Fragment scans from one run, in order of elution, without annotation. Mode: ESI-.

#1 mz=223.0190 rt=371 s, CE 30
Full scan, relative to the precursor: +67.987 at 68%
strong (>30%): 141.0155
weak (<5%): 203.0335

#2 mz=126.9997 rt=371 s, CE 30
strong (>30%): 78.8912 100.9877

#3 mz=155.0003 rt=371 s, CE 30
strong (>30%): 72.9912
medium (5-30%): 149.1465 155.0011

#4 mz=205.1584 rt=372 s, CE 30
strong (>30%): 205.1586
weak (<5%): 73.8130 92.5203 112.3595 203.0461

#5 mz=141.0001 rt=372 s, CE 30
strong (>30%): 109.4114 116.6642

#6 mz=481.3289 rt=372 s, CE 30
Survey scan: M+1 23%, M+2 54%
strong (>30%): 81.7181 106.7233 117.5932 203.0568 391.2321

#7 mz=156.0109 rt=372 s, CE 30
strong (>30%): 92.0490 156.0110

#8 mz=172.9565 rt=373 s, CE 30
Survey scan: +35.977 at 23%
strong (>30%): 154.9458
medium (5-30%): 172.9564

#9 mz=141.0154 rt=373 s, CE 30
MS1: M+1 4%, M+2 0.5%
strong (>30%): 74.1869 74.5731 96.9053 114.4722 141.0188

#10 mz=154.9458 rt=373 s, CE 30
strong (>30%): 154.9458
weak (<5%): 72.9914 88.0632 94.9790 97.8774

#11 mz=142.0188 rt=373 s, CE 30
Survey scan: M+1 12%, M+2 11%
strong (>30%): 83.9494 117.3046

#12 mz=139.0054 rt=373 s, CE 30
strong (>30%): 96.9585 139.0056
weak (<5%): 93.8485 116.7829

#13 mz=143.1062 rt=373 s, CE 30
strong (>30%): 143.1060
medium (5-30%): 85.4689 119.9956

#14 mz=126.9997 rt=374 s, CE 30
strong (>30%): 88.3828 92.3883 119.5434

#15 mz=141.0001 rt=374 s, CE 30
strong (>30%): 91.1165 102.5607 104.7082 124.5246 126.1782 133.3014

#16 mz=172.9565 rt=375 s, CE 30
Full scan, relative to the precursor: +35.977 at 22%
strong (>30%): 154.9458
medium (5-30%): 172.9565

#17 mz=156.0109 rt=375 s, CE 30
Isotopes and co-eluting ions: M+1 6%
strong (>30%): 92.0490 156.0110
weak (<5%): 78.9717 79.9794

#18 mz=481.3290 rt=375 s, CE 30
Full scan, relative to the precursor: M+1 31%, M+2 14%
strong (>30%): 112.0048 121.9060 203.0445 266.9338 363.2854 391.2321 391.9716

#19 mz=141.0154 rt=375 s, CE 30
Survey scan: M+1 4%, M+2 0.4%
strong (>30%): 81.4230 98.4768

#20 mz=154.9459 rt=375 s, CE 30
strong (>30%): 154.9458
weak (<5%): 72.9917 103.0204 130.9316

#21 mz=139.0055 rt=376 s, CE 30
strong (>30%): 96.9585 139.0054
medium (5-30%): 116.2897

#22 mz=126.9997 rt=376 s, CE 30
strong (>30%): 74.8833 82.5314 120.9165

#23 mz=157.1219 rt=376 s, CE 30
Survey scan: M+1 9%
strong (>30%): 113.9247 157.1219
medium (5-30%): 98.9377
weak (<5%): 75.0070 93.0526 96.9750 113.0960

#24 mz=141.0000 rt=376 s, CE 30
strong (>30%): 76.0952 79.3149 124.7441 128.1462

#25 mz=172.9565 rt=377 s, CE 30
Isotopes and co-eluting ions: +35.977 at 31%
strong (>30%): 154.9458
medium (5-30%): 172.9565

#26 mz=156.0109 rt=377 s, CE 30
strong (>30%): 92.0490 156.0109

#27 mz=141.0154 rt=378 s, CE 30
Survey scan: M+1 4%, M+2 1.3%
strong (>30%): 78.0434 80.3712 81.9713 86.5470 87.4060 93.4035

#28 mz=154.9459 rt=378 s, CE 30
strong (>30%): 154.9458
weak (<5%): 72.9915 79.9555

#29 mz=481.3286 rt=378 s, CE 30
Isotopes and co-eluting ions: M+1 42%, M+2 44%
strong (>30%): 141.1178 169.1112 250.3046 391.2333

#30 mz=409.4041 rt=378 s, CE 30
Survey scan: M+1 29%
strong (>30%): 391.2330 409.4037
weak (<5%): 203.0477

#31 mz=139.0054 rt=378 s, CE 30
strong (>30%): 96.9585 139.0054

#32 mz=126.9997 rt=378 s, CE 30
strong (>30%): 87.0220 91.1210 100.0280 106.8697 107.0415 108.1282 119.0228 120.8348 124.1445

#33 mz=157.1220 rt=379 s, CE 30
strong (>30%): 113.9247 157.1218
medium (5-30%): 93.0523 98.9375
weak (<5%): 113.0956

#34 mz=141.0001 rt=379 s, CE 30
strong (>30%): 76.5424 103.8317 104.9214

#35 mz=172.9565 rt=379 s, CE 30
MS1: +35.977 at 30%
strong (>30%): 154.9458
medium (5-30%): 172.9564

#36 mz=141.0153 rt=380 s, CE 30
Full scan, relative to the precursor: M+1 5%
strong (>30%): 93.9595 107.2820 110.4023 117.7839

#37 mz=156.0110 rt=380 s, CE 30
strong (>30%): 92.0490 156.0109
weak (<5%): 79.9796

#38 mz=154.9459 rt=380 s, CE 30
strong (>30%): 154.9458
weak (<5%): 72.9913

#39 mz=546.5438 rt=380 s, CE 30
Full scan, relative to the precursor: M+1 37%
strong (>30%): 264.2885
medium (5-30%): 281.2478

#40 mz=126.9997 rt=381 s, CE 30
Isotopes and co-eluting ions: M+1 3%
strong (>30%): 79.4311 83.0630 106.5214 111.4492

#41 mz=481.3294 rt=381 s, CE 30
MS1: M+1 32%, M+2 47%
strong (>30%): 72.2180 153.5808 199.3196 464.5858

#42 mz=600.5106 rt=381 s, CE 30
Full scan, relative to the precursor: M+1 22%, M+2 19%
strong (>30%): 96.6242 106.8849 129.7915 201.7724 203.7939

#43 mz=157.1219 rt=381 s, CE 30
strong (>30%): 113.9247 157.1219
medium (5-30%): 98.9377
weak (<5%): 75.0071 93.0524 113.0955

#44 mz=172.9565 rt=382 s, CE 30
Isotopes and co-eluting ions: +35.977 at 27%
strong (>30%): 154.9458
medium (5-30%): 172.9565

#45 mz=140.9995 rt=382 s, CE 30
strong (>30%): 83.1037 103.7193

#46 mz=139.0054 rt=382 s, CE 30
strong (>30%): 96.9584
medium (5-30%): 74.8800 76.7304 96.3593 139.0057

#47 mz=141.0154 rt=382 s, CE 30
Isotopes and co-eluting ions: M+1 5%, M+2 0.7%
strong (>30%): 81.3888 87.8520 129.4386 129.7806

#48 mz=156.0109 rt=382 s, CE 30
strong (>30%): 92.0490 156.0110
weak (<5%): 78.9717

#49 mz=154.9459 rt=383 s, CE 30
strong (>30%): 154.9458
weak (<5%): 72.9915 151.9991

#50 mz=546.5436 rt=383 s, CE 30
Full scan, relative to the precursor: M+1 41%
strong (>30%): 264.2885
medium (5-30%): 281.2469

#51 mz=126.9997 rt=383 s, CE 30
strong (>30%): 77.0294 77.0443 81.0660 82.9572 87.0661 91.0769 96.1110 99.8753 107.9140 110.0787 121.0258 124.8340

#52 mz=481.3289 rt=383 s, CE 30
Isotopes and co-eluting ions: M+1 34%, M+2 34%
strong (>30%): 79.9296 98.9719 201.7682 391.2324

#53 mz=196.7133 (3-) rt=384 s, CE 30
strong (>30%): 154.9462 176.9279 203.0419
medium (5-30%): 107.2001 136.0406 324.5205

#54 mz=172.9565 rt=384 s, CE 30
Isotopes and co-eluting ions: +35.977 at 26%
strong (>30%): 154.9458
medium (5-30%): 172.9564

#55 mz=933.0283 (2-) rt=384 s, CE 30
strong (>30%): 89.0231 113.0231 163.0605 247.0820 438.3916 933.0258
medium (5-30%): 71.0125 85.0279 100.0388 101.0230 119.0337 154.0503 337.3462 1416.0305

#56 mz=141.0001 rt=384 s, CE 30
strong (>30%): 82.3973 98.4000 98.6543 119.3519

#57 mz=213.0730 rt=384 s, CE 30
strong (>30%): 213.0769
medium (5-30%): 147.0994 149.1151
weak (<5%): 92.0490 93.0521 136.0421 137.0452 141.0002 142.0034 148.1116 156.0110 157.0145

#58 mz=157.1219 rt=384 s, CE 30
strong (>30%): 113.9247 157.1219
medium (5-30%): 93.0523 98.9377
weak (<5%): 75.0075 113.0958

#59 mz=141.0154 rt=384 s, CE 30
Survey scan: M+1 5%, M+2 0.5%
strong (>30%): 123.3239

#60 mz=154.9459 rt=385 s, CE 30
strong (>30%): 154.9458
medium (5-30%): 72.9915
weak (<5%): 84.6844 91.2458 141.7764

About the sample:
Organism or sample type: Homo sapiens
Acquired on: Thermo Q Exactive Plus Orbitrap
Study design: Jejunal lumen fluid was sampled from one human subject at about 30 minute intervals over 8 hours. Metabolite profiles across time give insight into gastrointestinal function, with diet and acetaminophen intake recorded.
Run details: time: time point 15; material: jejunum lumen supernatant; method: CSH, negative mode; factor: Time point 15
Study: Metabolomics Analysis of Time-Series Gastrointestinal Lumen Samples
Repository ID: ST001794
